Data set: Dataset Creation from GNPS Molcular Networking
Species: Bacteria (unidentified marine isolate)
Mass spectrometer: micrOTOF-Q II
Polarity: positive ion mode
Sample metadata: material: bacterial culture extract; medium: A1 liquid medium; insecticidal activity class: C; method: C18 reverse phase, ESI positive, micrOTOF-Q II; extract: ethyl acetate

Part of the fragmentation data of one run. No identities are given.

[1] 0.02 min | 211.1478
98.059	39
106.060	15
107.088	13
111.035	16
114.088	40
115.055	100
116.058	17
127.084	15
138.135	24
140.057	13

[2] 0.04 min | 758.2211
299.066	60
301.064	16
341.021	18
355.059	33
429.089	32
503.117	62
504.104	38
505.111	20
506.111	27
758.212	100

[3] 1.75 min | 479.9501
273.166	58
308.122	73
360.929	82
362.960	100
378.920	98
383.922	52
387.125	60
404.089	52
457.944	69
472.902	69

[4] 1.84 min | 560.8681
104.041	28
206.027	39
288.938	100
312.967	27
315.139	27
323.930	27
329.214	24
378.945	22
424.915	26
494.940	22

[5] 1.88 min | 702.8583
294.934	13
301.089	10
362.915	9
408.999	11
430.908	100
487.349	9
497.013	9
542.337	11
591.942	9
659.856	10

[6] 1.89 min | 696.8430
194.938	18
289.943	29
352.901	35
356.910	20
398.940	25
424.899	55
430.908	19
532.560	28
533.086	21
560.876	100

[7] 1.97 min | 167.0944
94.911	6
96.036	17
121.049	13
122.070	100
122.873	7
123.072	29
139.100	84
139.990	14
143.999	10

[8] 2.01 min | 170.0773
94.058	3
97.073	3
106.073	6
108.056	4
122.069	15
123.078	100
124.082	9
134.058	13
152.076	3
170.076	3

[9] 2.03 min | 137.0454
93.043	30
94.056	46
96.068	65
97.056	31
105.045	30
108.074	88
110.025	61
120.080	37
123.066	79
137.048	100

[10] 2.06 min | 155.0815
91.061	25
93.049	24
94.059	46
99.087	67
109.063	61
110.061	64
111.050	56
127.089	100
136.014	42
136.082	25

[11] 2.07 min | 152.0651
93.047	7
94.052	11
96.076	7
97.011	11
98.065	7
109.064	20
110.036	100
111.036	9
112.099	9
136.034	10

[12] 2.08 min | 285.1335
93.039	5
103.054	12
107.059	6
109.073	9
110.071	44
120.080	26
123.075	5
257.142	5
268.110	10
285.134	100

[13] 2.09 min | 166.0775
94.060	79
95.059	23
105.039	75
107.059	35
108.043	54
118.039	33
120.068	31
122.069	100
124.052	26
150.087	25

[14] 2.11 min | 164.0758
93.070	11
95.054	24
100.073	100
101.087	10
106.064	22
110.007	12
122.076	20
123.083	23
130.054	16
146.084	12

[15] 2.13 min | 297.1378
107.058	10
108.041	25
109.050	17
122.067	47
123.075	10
124.065	10
150.087	10
269.143	10
295.144	12
297.135	100

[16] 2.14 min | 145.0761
96.868	8
104.058	31
109.927	17
112.027	64
113.033	100

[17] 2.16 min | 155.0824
95.058	34
98.054	26
99.088	53
108.073	26
109.075	53
110.061	100
111.029	32
118.063	62
126.075	24
136.069	32

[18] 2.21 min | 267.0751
92.053	52
96.077	81
105.063	53
108.075	65
111.052	86
116.061	62
119.007	51
120.054	100
123.038	53
265.111	61

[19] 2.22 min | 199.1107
94.056	44
95.036	46
97.020	54
103.072	46
106.069	49
108.064	97
125.063	42
127.081	39
130.068	100
153.098	75

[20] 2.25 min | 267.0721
98.075	42
105.071	35
107.047	77
108.053	40
110.051	35
111.062	30
119.033	66
120.052	34
128.106	28
136.062	100

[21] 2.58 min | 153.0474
109.053	11
110.033	100
111.090	13

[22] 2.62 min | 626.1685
144.957	6
153.045	88
154.036	23
170.064	7
305.072	100
306.059	8
318.999	6
321.069	7
321.987	6
433.139	6

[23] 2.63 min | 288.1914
94.049	9
109.066	6
110.038	46
119.033	31
122.060	18
135.045	7
137.045	69
140.069	9
270.191	10
288.192	100

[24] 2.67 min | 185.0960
82.064	52
95.057	54
98.057	53
105.041	62
107.061	66
114.054	100
123.104	48
140.057	63
168.107	57
183.105	44

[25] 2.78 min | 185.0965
93.040	75
95.051	91
98.053	100
107.053	89
109.052	51
110.054	55
119.058	54
139.080	56
144.119	55
181.090	61

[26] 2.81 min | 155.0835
93.057	34
94.059	39
99.084	32
108.081	36
127.087	29
155.087	100

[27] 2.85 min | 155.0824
82.055	24
94.024	21
95.052	27
96.042	22
99.088	100
113.065	24
114.038	22
127.089	64
128.083	22
136.081	28

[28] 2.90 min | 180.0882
91.039	33
93.055	43
94.062	35
95.041	39
97.072	41
100.070	17
110.033	100
120.040	29
122.064	31
135.112	20

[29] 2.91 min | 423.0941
125.075	100
126.078	27
195.071	26
262.029	30
270.093	25
339.031	95
385.782	24
392.079	64
404.975	25
405.172	25

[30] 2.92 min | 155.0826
82.036	6
96.042	19
98.056	30
99.086	62
110.057	24
114.043	10
114.114	6
120.062	17
127.096	17
155.080	100

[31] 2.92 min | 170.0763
108.060	5
109.069	5
122.069	15
123.077	100
124.079	15
130.071	3

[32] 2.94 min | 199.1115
96.036	33
97.083	26
100.082	28
103.060	84
107.055	26
108.078	30
119.054	26
122.084	29
124.014	28
125.068	100

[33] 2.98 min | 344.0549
101.023	73
108.084	80
123.069	70
128.079	77
128.969	75
137.043	100
139.978	88
147.013	75
165.036	70
170.076	87

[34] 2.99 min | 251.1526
93.042	23
98.000	3
100.074	5
106.061	5
107.069	5
110.070	100
111.072	12
120.050	5
148.083	5
189.108	3

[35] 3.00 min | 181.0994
91.051	26
96.076	24
100.073	26
110.032	100
113.967	27
121.068	26
125.067	24
132.036	27
137.093	30
142.075	23

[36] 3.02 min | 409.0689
124.017	17
146.053	16
157.982	18
246.986	17
254.081	17
294.995	26
312.073	23
323.075	22
381.082	100
404.100	22

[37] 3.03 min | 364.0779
98.058	100
108.050	23
109.116	27
110.063	28
130.073	23
174.048	24
229.005	24
254.825	29
270.034	35
300.155	25

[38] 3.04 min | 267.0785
94.033	13
105.071	21
107.061	38
109.069	19
112.032	34
122.057	16
136.058	20
137.047	16
174.000	17
267.081	100

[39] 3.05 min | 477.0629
163.003	35
267.074	88
282.010	29
323.013	50
335.978	29
341.035	31
363.070	51
381.078	100
387.892	32
404.098	54

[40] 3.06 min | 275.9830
93.046	23
115.052	15
117.047	15
120.054	100
121.054	30
131.063	14
136.053	15
258.084	25
259.089	19
260.117	27

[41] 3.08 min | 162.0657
89.042	46
91.048	29
100.075	100
104.057	30
115.077	25
117.050	32
120.128	6
130.065	60
131.075	33

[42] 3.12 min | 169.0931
93.041	18
95.124	6
98.068	12
99.999	18
109.092	16
117.053	18
122.066	9
123.077	100
134.053	12
167.024	11

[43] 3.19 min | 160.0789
98.062	21
99.036	23
102.043	35
103.051	100
115.048	37
116.056	33
117.055	56
130.062	62
132.106	29
144.082	22

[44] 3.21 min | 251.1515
93.040	16
94.046	2
95.056	9
109.059	2
110.070	100
111.072	8
119.058	2
121.035	2
138.066	2
251.152	19

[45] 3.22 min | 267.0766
95.076	38
105.068	40
107.041	66
109.071	31
109.112	38
112.042	100
114.051	30
115.069	38
123.081	44
137.048	23

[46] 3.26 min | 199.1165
97.072	11
98.069	9
103.051	32
104.053	8
105.062	12
115.052	24
117.061	10
125.068	15
130.065	100
153.100	14

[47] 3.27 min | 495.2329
93.040	10
95.058	6
110.072	100
111.069	12
178.137	4
251.153	33
252.163	5
267.073	12
452.074	5
453.087	3

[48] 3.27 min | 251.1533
91.053	2
93.041	23
94.048	4
95.058	9
107.053	4
110.073	100
111.068	5
121.043	6
131.993	2
178.127	3

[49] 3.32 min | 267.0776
95.052	46
96.043	58
96.087	42
107.047	40
110.034	38
114.086	36
136.056	48
138.063	74
151.976	48
265.119	100

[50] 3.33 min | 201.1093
103.052	26
105.064	5
115.057	12
116.054	5
130.065	100
131.067	9
142.069	7
153.102	7
158.085	5
159.088	9

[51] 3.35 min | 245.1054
97.065	4
98.059	17
108.079	5
117.049	5
120.083	3
125.070	100
126.073	12
145.077	5
181.094	24
182.096	5

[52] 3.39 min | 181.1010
97.961	51
107.058	100
108.073	54
112.056	54
119.061	76
121.065	49
125.074	52
126.073	53
132.060	58
138.055	57

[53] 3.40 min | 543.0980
270.987	16
298.110	26
300.113	21
301.165	18
302.103	100
305.076	16
317.030	21
319.039	16
340.037	31
543.095	20

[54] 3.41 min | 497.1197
110.075	48
251.154	31
253.087	10
267.077	100
269.075	20
298.061	12
317.044	20
450.096	12
452.078	46
453.082	15

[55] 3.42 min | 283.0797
94.033	13
106.063	13
108.014	14
110.032	24
119.025	28
137.042	100
261.087	13
265.168	16
265.296	13
266.141	13

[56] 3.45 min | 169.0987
94.068	51
98.054	100
99.055	52
107.076	51
109.076	51
113.958	88
116.040	38
133.088	37
149.098	37
150.057	48

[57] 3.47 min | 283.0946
91.049	13
94.041	27
95.036	10
110.030	49
113.016	10
130.067	13
137.045	100
138.026	11
267.148	11
281.140	16

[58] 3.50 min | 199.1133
103.051	42
108.070	21
109.074	43
117.055	26
118.048	19
121.073	22
125.069	47
130.066	100
135.094	18
153.101	69

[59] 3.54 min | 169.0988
94.060	12
95.055	14
96.078	66
98.055	100
99.059	18
104.036	11
107.060	28
108.060	30
112.020	14
113.110	14

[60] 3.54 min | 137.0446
91.050	48
94.058	100
97.969	14
106.064	62
120.036	48

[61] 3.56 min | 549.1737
159.022	13
267.071	83
268.073	16
302.109	28
303.141	32
304.141	16
305.089	100
306.107	43
307.140	13
407.082	13

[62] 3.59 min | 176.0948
91.035	35
93.049	30
104.057	100
105.050	61
107.061	31
118.069	32
119.078	50
121.066	29
128.059	33
176.092	56

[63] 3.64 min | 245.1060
97.072	4
98.060	16
108.066	2
125.070	100
126.074	8
153.099	3
181.099	26

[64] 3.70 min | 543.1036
296.089	43
298.128	25
299.114	23
300.120	31
301.128	37
303.149	32
317.026	54
340.044	32
479.093	26
543.101	100

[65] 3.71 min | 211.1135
94.073	12
98.055	100
99.051	14
100.051	11
113.055	12
114.048	19
115.051	26
119.057	21
124.078	12
138.122	13

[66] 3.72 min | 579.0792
299.015	30
317.024	73
334.992	100
336.991	44
340.049	23
353.007	27
376.015	63
542.105	25
543.104	51
544.096	27

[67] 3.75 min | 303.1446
97.030	5
98.062	11
122.071	6
148.064	5
149.082	5
256.068	5
284.093	4
300.090	5
301.117	6
303.148	100

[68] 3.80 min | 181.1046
95.071	65
104.049	71
106.989	39
107.052	34
110.002	55
112.024	35
119.067	34
126.071	38
153.097	34
165.049	100

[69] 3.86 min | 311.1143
98.060	7
100.042	9
107.050	31
122.071	7
123.077	17
124.071	12
263.159	7
269.019	16
293.164	100
294.166	32

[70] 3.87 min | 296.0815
99.066	48
105.066	46
107.056	76
110.090	44
120.080	45
121.052	78
278.078	68
279.100	100
294.113	60
296.084	74

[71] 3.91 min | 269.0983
97.073	28
98.058	27
100.077	100
101.048	29
102.085	32
103.052	25
109.114	27
120.041	25
141.054	26
267.121	92

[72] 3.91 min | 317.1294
102.086	30
107.053	52
108.073	28
124.072	35
130.070	61
132.086	29
137.132	28
265.094	30
315.138	48
317.128	100

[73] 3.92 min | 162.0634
91.024	14
93.041	12
105.066	21
108.039	14
117.046	14
120.055	100
121.062	15
130.072	25
134.050	19
145.049	19

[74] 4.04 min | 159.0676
98.009	36
100.074	58
102.043	64
103.051	100
114.087	18
118.062	18
120.057	19
129.039	24
130.065	75
132.076	25

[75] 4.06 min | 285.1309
92.057	9
93.037	7
98.055	13
103.050	20
110.081	25
113.030	7
166.101	8
268.052	9
283.161	9
285.132	100

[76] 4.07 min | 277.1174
98.073	23
107.048	100
108.050	30
109.070	20
110.094	20
121.066	33
125.071	30
130.062	28
135.064	20
167.072	21

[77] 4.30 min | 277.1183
91.051	15
107.048	100
108.059	5
111.051	5
119.049	8
120.063	6
125.074	4
136.076	20
145.065	4
257.134	5

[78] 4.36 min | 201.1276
105.070	30
108.045	79
112.031	65
114.088	72
116.063	31
117.049	21
123.079	100
124.072	24
143.070	28
146.066	23

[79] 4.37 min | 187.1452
91.047	26
93.065	30
104.047	40
105.047	19
111.081	100
112.042	21
115.042	13
117.051	20
128.104	22
129.091	47

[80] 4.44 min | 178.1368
93.047	32
94.053	42
95.056	47
103.049	27
105.059	34
109.078	41
114.092	32
121.074	47
130.062	100
134.081	31

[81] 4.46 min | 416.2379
100.010	8
110.101	9
139.085	9
277.116	9
283.065	8
289.169	11
323.085	8
398.128	9
414.125	8
416.235	100

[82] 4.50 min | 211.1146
96.073	43
98.059	89
110.053	35
113.102	44
115.051	100
116.054	39
122.084	63
123.085	55
127.086	40
138.127	38

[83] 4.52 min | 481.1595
130.086	25
173.064	17
272.090	100
274.091	23
277.118	24
278.107	16
282.066	17
311.166	16
395.104	15
451.138	44

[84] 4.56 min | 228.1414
96.079	16
98.047	43
107.056	11
108.057	10
113.033	43
113.108	100
141.104	85
142.107	12
169.098	12
211.098	10

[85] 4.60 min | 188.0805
93.066	22
97.011	29
99.021	25
106.063	30
107.072	26
111.081	100
128.104	14
129.091	13
138.037	15
170.063	23

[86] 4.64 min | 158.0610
102.045	92
103.049	32
104.074	8
110.097	31
111.076	30
123.116	28
130.060	100

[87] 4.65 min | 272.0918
103.052	9
115.054	5
129.056	3
130.064	100
131.068	12
154.068	3
158.061	32
159.066	7

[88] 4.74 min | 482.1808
130.067	39
270.035	16
272.095	100
277.100	23
394.115	20
412.136	40
413.142	48
435.175	42
438.150	34
440.159	17

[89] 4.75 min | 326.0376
98.057	43
110.070	22
122.069	8
130.064	29
134.060	10
261.030	11
307.133	7
308.033	20
324.146	100
326.035	40

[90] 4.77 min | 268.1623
86.055	59
98.052	12
106.038	12
115.045	12
125.069	25
130.067	64
134.063	100
136.058	21
138.125	12
154.063	12

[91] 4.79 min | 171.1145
93.033	17
96.091	9
98.092	100
99.098	11
102.047	18
107.046	37
108.070	12
109.085	11
126.079	24
128.048	12

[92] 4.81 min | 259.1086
101.032	8
104.048	23
115.048	7
117.059	9
126.045	8
128.047	42
129.039	12
130.067	5
145.079	100
146.076	14

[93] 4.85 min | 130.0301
70.813	5
111.414	7
111.527	7
111.933	5
112.022	100
112.362	2
113.017	20
113.743	6
117.468	8

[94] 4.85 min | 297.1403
103.057	43
109.073	35
110.074	42
120.042	45
122.071	100
164.094	85
265.742	59
269.140	73
270.148	35
281.141	49

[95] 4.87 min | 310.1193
107.055	67
109.053	33
112.017	100
122.068	29
136.061	81
161.062	25
271.041	38
274.072	29
293.158	39
310.117	55

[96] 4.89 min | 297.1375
93.043	4
110.075	6
122.070	31
123.076	11
164.093	7
269.140	11
270.160	4
280.112	5
295.134	4
297.137	100

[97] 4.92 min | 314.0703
92.047	35
95.052	41
109.080	42
110.046	59
118.065	53
135.037	67
153.068	36
282.222	53
312.169	48
314.075	100

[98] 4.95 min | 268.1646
96.077	12
105.065	12
110.074	12
111.082	12
125.069	25
126.069	17
127.037	27
130.070	16
238.075	11
268.166	100

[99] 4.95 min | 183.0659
92.047	36
94.059	88
106.066	40
108.062	38
109.084	55
118.072	41
120.077	23
121.075	100
136.102	41
154.068	25

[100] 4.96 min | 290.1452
104.058	40
107.082	44
118.979	43
120.071	41
130.061	55
264.089	54
272.103	100
273.122	85
274.132	42
288.124	94

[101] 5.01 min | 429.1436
112.080	9
122.062	9
130.064	16
148.062	8
254.079	8
272.092	100
273.103	12
284.132	8
304.103	11
312.980	12

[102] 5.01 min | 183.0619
94.062	78
95.058	41
104.048	63
107.054	73
108.073	60
114.040	50
115.089	62
122.094	42
131.055	73
133.071	100

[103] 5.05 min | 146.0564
89.030	88
91.049	55
92.059	64
102.033	73
106.032	80
112.042	71
117.052	100
124.978	39
126.032	80
127.043	70

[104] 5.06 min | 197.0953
91.051	85
94.054	17
100.073	34
107.063	16
109.064	14
110.064	39
111.041	19
119.050	38
137.060	100
140.059	16

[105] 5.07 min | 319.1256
265.110	3
282.088	5
283.106	9
299.101	7
300.097	5
301.113	45
302.117	10
303.151	5
317.165	8
319.130	100

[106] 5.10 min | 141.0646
110.022	100
112.021	20
121.035	28
123.051	43

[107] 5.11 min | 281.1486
102.034	3
113.060	2
121.063	2
130.084	2
131.056	4
132.069	5
147.092	10
261.134	1
279.109	2
281.149	100

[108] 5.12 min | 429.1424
97.074	12
130.062	47
158.060	17
254.080	13
270.084	9
272.093	100
284.144	11
286.112	66
411.257	8
427.147	14

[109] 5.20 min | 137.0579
95.057	100
96.064	19
109.080	29
124.065	35

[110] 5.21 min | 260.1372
91.051	100
103.052	44
106.062	18
110.025	29
111.023	14
115.051	17
118.062	23
120.076	35
130.065	58
146.064	17

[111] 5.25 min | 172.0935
96.058	31
97.061	100
98.099	50
102.044	35
102.075	32
113.057	83
114.086	65
115.095	37
128.056	37
130.071	37

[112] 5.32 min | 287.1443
103.051	10
107.057	7
115.056	4
123.076	6
128.051	5
130.065	100
131.071	9
158.060	19
159.061	4
271.109	9

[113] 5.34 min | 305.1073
97.006	7
110.074	3
122.070	7
123.079	14
124.088	4
277.112	52
278.116	8
279.125	6
287.120	5
305.108	100

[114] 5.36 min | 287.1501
94.061	4
103.052	7
122.063	4
123.078	4
130.065	34
131.071	4
139.096	4
271.103	16
272.107	4
287.147	100

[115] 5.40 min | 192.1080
98.058	17
99.064	6
108.047	12
128.106	100
129.108	10

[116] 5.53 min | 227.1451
95.053	14
97.069	15
107.063	26
113.085	14
114.087	100
117.051	23
121.071	13
125.069	54
135.042	20
154.125	13

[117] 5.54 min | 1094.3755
333.050	10
468.108	9
574.161	13
575.157	100
576.161	42
834.256	19
835.267	20
836.269	10
852.276	21
853.279	10

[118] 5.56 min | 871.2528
334.058	25
351.015	72
352.025	36
353.013	100
354.006	26
392.039	24
394.044	42
612.134	28
613.133	37
614.153	22
